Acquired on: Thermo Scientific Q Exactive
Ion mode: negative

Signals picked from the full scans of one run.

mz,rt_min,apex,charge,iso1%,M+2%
80.965,7.18,4.9e4,-,-,-
89.035,7.18,4.7e4,-,-,-
186.041,7.18,4.7e4,-,-,-
168.030,7.18,4.3e4,-,-,-
286.038,7.18,4.2e4,-,-,-
328.757,7.18,3.8e4,-,-,-
129.092,7.21,3.5e5,-,-,-
210.932,7.21,3.3e5,-,-,-
135.895,7.21,2.4e5,-,-,-
268.801,7.21,2.0e5,-,-,-
205.050,7.21,1.8e5,-,-,-
223.029,7.21,1.4e5,-,-,-
266.804,7.21,1.2e5,-,-,-
210.842,7.21,1.2e5,-,-,-
213.052,7.21,5.7e4,-,-,-
326.760,7.21,4.7e4,-,-,-
304.872,7.21,3.6e4,-,-,-
199.170,7.23,3.1e5,-,-,-
74.024,7.23,2.4e5,-,-,-
150.886,7.23,2.0e5,-,-,-
115.070,7.23,1.9e5,-,-,-
270.798,7.23,1.2e5,-,-,-
152.035,7.23,1.0e5,-,-,-
209.934,7.23,8.0e4,-,-,-
118.030,7.23,6.9e4,-,-,-
212.839,7.23,6.5e4,-,-,-
136.991,7.23,5.2e4,-,-,-
218.934,7.23,5.2e4,-,-,-
187.061,7.23,4.0e4,-,-,-
165.050,7.23,3.9e4,-,-,-
250.981,7.26,1.7e5,-,-,-
263.063,7.26,1.0e5,-,-,-
189.861,7.26,7.2e4,-,-,-
252.979,7.26,6.9e4,-,-,-
149.024,7.26,6.7e4,-,-,-
122.024,7.26,6.7e4,-,-,-
219.141,7.26,4.8e4,-,-,-
272.795,7.26,4.6e4,-,-,-
76.959,7.26,4.4e4,-,-,-
265.060,7.26,3.9e4,-,-,-
112.052,7.28,3.6e5,-,-,-
112.986,7.28,2.7e5,-,-,-
154.062,7.28,2.7e5,-,-,-
286.912,7.28,4.7e4,-,-,-
171.139,7.30,3.8e5,-,-,-
121.944,7.30,1.4e5,-,-,-
182.057,7.30,5.5e4,-,-,-
215.010,7.30,4.7e4,-,-,-
172.088,7.30,4.2e4,-,-,-
251.129,7.30,3.7e4,-,-,-
119.947,7.33,3.6e5,-,-,-
243.082,7.33,3.2e5,-,-,-
162.020,7.33,8.1e4,-,-,-
82.030,7.33,6.5e4,-,-,-
79.939,7.33,5.7e4,-,-,-
248.838,7.33,4.6e4,-,-,-
306.058,7.35,2.7e5,-,-,-
111.020,7.35,1.8e5,-,-,-
235.072,7.35,1.8e5,1,11,-
113.055,7.35,9.5e4,-,-,-
156.998,7.35,7.0e4,-,-,-
250.835,7.35,5.4e4,-,-,-
151.061,7.35,5.1e4,-,-,-
228.026,7.35,3.8e4,-,-,-
140.964,7.38,1.0e5,-,-,-
303.083,7.38,6.5e4,-,-,-
110.025,7.38,5.4e4,-,-,-
107.036,7.38,4.0e4,-,-,-
321.103,7.38,4.0e4,-,-,-
89.043,7.40,1.4e5,-,-,-
156.001,7.40,1.0e5,-,-,-
235.954,7.40,9.8e4,-,-,-
258.848,7.40,5.7e4,-,-,-
135.031,7.40,5.3e4,-,-,-
132.920,7.40,4.4e4,-,-,-
135.048,7.40,4.0e4,-,-,-
246.056,7.42,3.1e5,-,-,-
389.291,7.42,2.0e5,1,27,-
98.061,7.42,1.9e5,-,-,-
134.036,7.42,9.1e4,-,-,-
261.067,7.42,8.0e4,-,-,-
256.851,7.42,5.5e4,-,-,-
95.010,7.42,5.4e4,-,-,-
76.970,7.45,3.0e5,-,-,-
219.175,7.45,2.0e5,-,-,-
95.980,7.45,1.8e5,-,-,-
302.066,7.45,1.4e5,-,-,-
326.111,7.45,9.6e4,-,-,-
238.885,7.45,6.5e4,-,-,-
149.055,7.45,6.3e4,-,-,-
304.063,7.45,4.4e4,-,-,-
179.038,7.47,3.9e5,-,-,-
94.951,7.47,4.9e4,-,-,-
151.062,7.47,4.1e4,-,-,-
165.019,7.47,4.0e4,-,-,-
96.977,7.50,1.2e5,-,-,-
200.889,7.50,6.9e4,-,-,-
176.983,7.55,1.3e5,-,-,-
141.071,7.55,1.1e5,-,-,-
240.882,7.55,4.5e4,-,-,-
304.857,7.55,4.3e4,-,-,-
134.973,7.55,4.1e4,-,-,-
198.892,7.57,1.0e5,-,-,-
89.051,7.59,3.7e4,-,-,-
176.002,7.64,9.7e4,-,-,-
94.951,7.67,5.2e4,-,-,-
103.007,7.69,1.0e5,-,-,-
114.031,7.72,9.6e4,-,-,-
97.004,7.72,9.5e4,-,-,-
214.995,7.72,6.6e4,-,-,-
239.040,7.72,3.7e4,-,-,-
255.089,7.74,9.5e4,-,-,-
375.131,7.74,5.5e4,-,-,-
435.152,7.74,5.2e4,-,-,-
85.999,7.76,1.4e5,-,-,-
185.043,7.76,1.2e5,-,-,-
145.050,7.76,7.1e4,-,-,-
156.005,7.76,4.6e4,-,-,-
141.070,7.81,1.2e5,-,-,-
313.098,7.81,8.1e4,-,-,-
145.050,7.84,6.4e4,-,-,-
180.926,7.86,1.4e5,-,-,-
140.963,7.86,1.3e5,-,-,-
156.965,7.86,6.9e4,-,-,-
196.994,7.89,9.6e4,-,-,-
359.152,7.89,7.9e4,1,25,-
182.923,7.89,5.0e4,-,-,-
205.098,7.94,3.7e5,1,13,-
235.072,7.94,8.6e4,-,-,-
307.112,7.94,8.0e4,-,-,-
281.108,7.96,6.3e4,-,-,-
163.082,7.98,4.9e4,-,-,-
115.007,8.01,6.5e4,-,-,-
262.929,8.01,4.5e4,-,-,-
210.041,8.03,4.1e4,-,-,-
222.937,8.06,7.8e4,-,-,-
286.891,8.08,5.9e4,-,-,-
95.010,8.08,4.5e4,-,-,-
246.898,8.11,9.2e4,-,-,-
100.986,8.11,4.8e4,-,-,-
118.952,8.11,3.9e4,-,-,-
334.897,8.16,4.3e4,-,-,-
218.006,8.18,9.1e4,-,-,-
145.971,8.18,4.2e4,-,-,-
141.071,8.23,1.6e5,-,-,-
259.113,8.23,9.2e4,-,-,-
194.046,8.28,1.2e5,-,-,-
151.026,8.28,5.2e4,-,-,-
481.178,8.28,5.1e4,-,-,-
368.032,8.28,4.2e4,-,-,-
88.040,8.30,3.8e5,-,-,-
322.077,8.30,3.1e5,-,-,-
240.085,8.30,2.7e5,-,-,-
303.081,8.30,2.7e5,-,-,-
276.062,8.30,2.7e5,1,9,29
322.088,8.30,2.0e5,1,10,-
219.101,8.30,1.7e5,-,-,-
244.100,8.30,1.3e5,-,-,-
298.044,8.30,1.0e5,-,-,-
459.196,8.30,9.6e4,-,-,-
364.124,8.30,9.0e4,-,-,-
382.110,8.30,8.8e4,-,-,-
445.200,8.30,8.6e4,-,-,-
321.081,8.30,7.1e4,-,-,-
153.103,8.30,6.2e4,-,-,-
346.050,8.30,6.1e4,-,-,-
99.045,8.30,6.0e4,-,-,-
318.029,8.30,5.9e4,-,-,-
320.026,8.30,5.8e4,-,-,-
219.003,8.30,5.5e4,-,-,-
262.067,8.30,5.4e4,-,-,-
236.992,8.30,4.7e4,-,-,-
344.070,8.30,4.7e4,-,-,-
132.045,8.30,4.6e4,-,-,-
302.060,8.32,4.6e4,-,-,-
181.073,8.37,1.7e5,-,-,-
218.007,8.40,1.8e5,-,-,-
127.001,8.40,1.7e5,-,-,-
140.964,8.40,1.7e5,-,-,-
336.136,8.40,9.2e4,-,-,-
197.020,8.40,5.1e4,-,-,-
256.996,8.42,6.6e4,-,-,-
286.974,8.42,5.7e4,-,-,-
305.018,8.42,5.7e4,-,-,-
270.943,8.44,9.6e4,-,-,-
188.939,8.44,9.5e4,-,-,-
310.935,8.44,4.0e4,-,-,-
159.015,8.44,3.8e4,-,-,-
176.984,8.47,8.8e4,-,-,-
280.957,8.47,4.1e4,-,-,-
322.968,8.47,3.9e4,-,-,-
204.971,8.49,2.1e5,-,-,-
228.932,8.49,1.5e5,-,-,-
143.991,8.49,1.0e5,-,-,-
139.015,8.49,7.1e4,-,-,-
181.009,8.52,2.8e5,-,-,-
223.020,8.52,1.6e5,-,-,-
246.981,8.52,1.1e5,-,-,-
294.904,8.52,5.3e4,-,-,-
240.964,8.52,4.6e4,-,-,-
